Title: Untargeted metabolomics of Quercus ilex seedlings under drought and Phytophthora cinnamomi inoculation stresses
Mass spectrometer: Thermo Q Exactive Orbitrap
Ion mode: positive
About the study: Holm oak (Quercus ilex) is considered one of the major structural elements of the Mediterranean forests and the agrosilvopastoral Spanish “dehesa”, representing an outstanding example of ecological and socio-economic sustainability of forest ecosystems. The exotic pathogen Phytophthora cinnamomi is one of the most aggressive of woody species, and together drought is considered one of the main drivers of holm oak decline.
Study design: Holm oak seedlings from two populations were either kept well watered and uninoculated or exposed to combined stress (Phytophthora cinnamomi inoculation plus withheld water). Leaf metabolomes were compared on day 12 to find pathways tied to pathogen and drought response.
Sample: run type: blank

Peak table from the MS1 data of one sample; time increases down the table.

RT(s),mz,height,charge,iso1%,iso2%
423,489.2637,2.9e5,-,-,-
424,116.9815,3.7e5,-,-,-
424,193.1195,4.1e5,-,-,-
424,231.1587,2.4e5,-,-,-
424,225.1093,5.1e5,-,-,-
425,130.9649,7.2e5,-,-,-
426,109.0646,2.4e5,-,-,-
426,149.0177,3.0e5,-,-,-
427,227.1248,7.1e5,-,-,-
427,227.9562,3.6e5,-,-,-
428,97.1010,5.5e5,-,-,-
428,169.0496,2.1e5,-,-,-
429,149.0178,3.2e5,-,-,-
429,207.1380,3.4e5,-,-,-
429,177.0880,2.1e5,-,-,-
430,157.0494,3.0e5,-,-,-
430,229.1405,2.4e5,-,-,-
432,156.0418,4.0e5,-,-,-
432,489.2636,2.3e5,-,-,-
433,149.0181,3.2e5,-,-,-
433,116.9821,3.2e5,-,-,-
433,127.0344,2.4e5,-,-,-
434,159.1165,8.3e5,-,-,-
435,205.0029,9.5e5,-,-,-
435,159.0156,3.5e5,-,-,-
436,157.0493,2.9e5,-,-,-
437,157.0492,3.2e5,-,-,-
437,116.9813,3.9e5,-,-,-
437,225.1093,9.4e5,-,-,-
437,217.1431,4.4e5,-,-,-
440,157.0494,3.1e5,-,-,-
441,130.9650,6.6e5,-,-,-
441,116.9901,4.4e5,-,-,-
441,149.0182,3.5e5,-,-,-
442,159.0156,3.8e5,-,-,-
442,241.1406,1.7e6,1,14,-
442,191.0236,5.4e5,-,-,-
442,144.1381,4.5e5,-,-,-
442,209.1144,9.3e5,-,-,-
443,116.9816,4.3e5,-,-,-
443,187.1325,5.1e5,-,-,-
444,109.0646,2.3e5,-,-,-
444,130.9649,6.6e5,-,-,-
444,237.1456,4.5e5,-,-,-
444,157.0494,3.3e5,-,-,-
444,133.1009,3.1e5,-,-,-
444,252.1566,2.0e5,-,-,-
445,325.2482,3.5e5,-,-,-
446,347.2300,8.7e5,1,18,-
447,159.0155,4.6e5,-,-,-
448,268.1880,3.7e5,-,-,-
448,157.0493,2.8e5,-,-,-
448,236.1617,2.3e5,-,-,-
448,98.9610,3.0e5,-,-,-
448,214.1798,2.4e5,-,-,-
449,203.1275,5.5e5,-,-,-
449,149.0182,3.6e5,-,-,-
449,225.1093,1.0e6,1,14,-
449,159.0155,3.4e5,-,-,-
450,192.1380,2.6e5,-,-,-
450,115.1116,2.4e5,-,-,-
450,191.1638,5.6e5,-,-,-
450,229.1196,3.4e5,-,-,-
451,399.1772,8.6e5,1,22,-
451,179.1036,5.7e5,-,-,-
451,139.1116,4.6e5,-,-,-
451,157.1221,3.3e5,-,-,-
451,229.1434,2.5e5,-,-,-
452,251.1250,1.1e6,1,13,-
453,116.9816,4.6e5,-,-,-
453,238.1774,3.8e5,-,-,-
453,157.0494,3.1e5,-,-,-
456,149.0182,4.0e5,-,-,-
456,223.1298,3.5e5,-,-,-
456,325.1406,7.2e5,1,27,-
457,149.0229,1.4e6,1,13,-
457,159.0156,4.5e5,-,-,-
457,157.0494,3.3e5,-,-,-
457,163.0387,5.1e5,-,-,-
457,181.0492,4.8e5,-,-,-
457,149.0070,3.9e5,-,-,-
457,268.1539,2.5e5,-,-,-
457,427.1933,1.9e5,-,-,-
458,177.0543,1.7e6,1,12,-
458,223.0962,1.1e6,1,14,-
458,109.0646,2.4e5,-,-,-
458,116.9822,4.2e5,-,-,-
459,199.1298,2.0e5,-,-,-
459,130.9650,7.0e5,-,-,-
459,116.9900,5.1e5,-,-,-
459,149.0178,4.3e5,-,-,-
460,185.9885,2.1e5,-,-,-
461,143.0700,2.0e5,-,-,-
462,395.1671,2.0e5,-,-,-
462,130.9650,7.5e5,-,-,-
462,203.0313,2.3e5,-,-,-
462,239.1249,4.4e5,-,-,-
463,186.2213,3.2e5,-,-,-
464,311.1826,2.0e5,-,-,-
465,241.1194,2.3e5,-,-,-
465,254.1722,2.9e5,-,-,-
465,116.9821,4.4e5,-,-,-
466,261.1095,2.3e5,-,-,-
466,167.0492,3.4e5,-,-,-
466,253.1405,2.4e5,-,-,-
468,172.0576,2.1e5,-,-,-
469,241.1769,5.5e5,-,-,-
469,425.1565,2.3e5,-,-,-
469,209.1533,2.1e5,-,-,-
470,116.9816,5.0e5,-,-,-
470,171.9917,2.4e5,-,-,-
470,149.0182,4.4e5,-,-,-
471,193.1193,2.6e5,-,-,-
472,149.0184,4.2e5,-,-,-
473,116.9821,4.8e5,-,-,-
473,277.1407,5.3e5,-,-,-
473,149.0070,4.1e5,-,-,-
473,295.1513,2.1e5,-,-,-
474,109.0646,2.3e5,-,-,-
474,130.9650,6.9e5,-,-,-
474,195.1002,1.9e5,-,-,-
474,172.1693,9.2e5,-,-,-
474,307.0961,7.9e5,1,24,-
474,194.1512,4.1e5,-,-,-
474,278.0277,2.9e5,-,-,-
475,329.0780,1.0e6,1,22,-
475,74.0599,8.3e5,-,-,-
475,427.1722,3.3e5,-,-,-
475,351.1195,2.1e5,-,-,-
476,231.1351,2.2e5,-,-,-
476,109.0646,2.2e5,-,-,-
477,235.1664,4.1e5,-,-,-
477,266.1723,1.4e6,1,14,-
477,244.1904,1.1e6,-,-,-
477,226.1797,8.4e5,-,-,-
477,267.1561,2.3e5,-,-,-
478,188.9782,2.1e5,-,-,-
480,219.1379,2.0e5,-,-,-
481,186.9807,1.2e6,-,-,-
481,262.0327,3.3e5,-,-,-
481,139.9877,6.1e5,-,-,-
481,243.1952,2.8e5,-,-,-
481,305.1719,2.4e5,-,-,-
481,353.1355,2.1e5,-,-,-
481,209.1534,2.0e5,-,-,-
481,298.1776,8.3e5,1,18,-
481,273.2533,2.1e5,-,-,-
482,165.1271,1.6e6,-,-,-
482,187.1090,5.7e5,-,-,-
482,149.0181,4.9e5,-,-,-
482,268.1881,2.8e5,-,-,-
482,266.1514,6.4e5,-,-,-
482,247.1301,4.4e5,-,-,-
482,109.0644,2.4e5,-,-,-
482,211.1690,2.2e5,-,-,-
483,121.1010,2.0e5,-,-,-
483,166.1304,1.9e5,-,-,-
483,157.0495,3.0e5,-,-,-
483,185.1533,2.3e5,-,-,-
483,167.0126,7.2e5,-,-,-
483,140.9955,5.3e5,-,-,-
485,241.1406,8.2e5,-,-,-
485,116.9814,5.4e5,-,-,-
485,109.0645,2.3e5,-,-,-
485,226.1223,2.2e5,-,-,-
485,142.9909,2.2e5,-,-,-
485,130.9649,6.9e5,-,-,-
485,248.1043,2.6e5,-,-,-
486,116.9816,5.6e5,-,-,-
486,172.1693,4.1e5,-,-,-
487,149.0182,4.5e5,-,-,-
487,210.1849,2.3e5,-,-,-
487,153.0544,2.9e5,-,-,-
488,217.1431,9.8e5,-,-,-
488,383.1670,2.1e5,-,-,-
489,143.0701,2.0e5,-,-,-
490,183.0802,4.4e5,-,-,-
490,98.9611,2.9e5,-,-,-
490,219.0260,2.2e5,-,-,-
490,109.0645,2.1e5,-,-,-
491,177.9574,2.4e5,-,-,-
491,130.9650,7.0e5,-,-,-
491,116.9819,5.3e5,-,-,-
492,143.0700,2.0e5,-,-,-
492,262.1774,8.3e5,1,18,-
492,235.1299,2.2e5,-,-,-
493,149.0179,4.7e5,-,-,-
493,240.1954,2.9e5,-,-,-
493,397.1827,5.3e5,-,-,-
494,157.0495,3.2e5,-,-,-
494,264.0549,1.9e5,-,-,-
494,167.1427,2.3e5,-,-,-
494,173.9846,1.7e6,-,-,-
495,109.0645,2.4e5,-,-,-
495,141.9832,2.4e5,-,-,-
495,116.9818,6.1e5,-,-,-
495,116.9822,5.0e5,-,-,-
495,253.1406,3.4e5,-,-,-
496,263.0558,1.4e6,-,-,-
496,271.1876,3.2e5,-,-,-
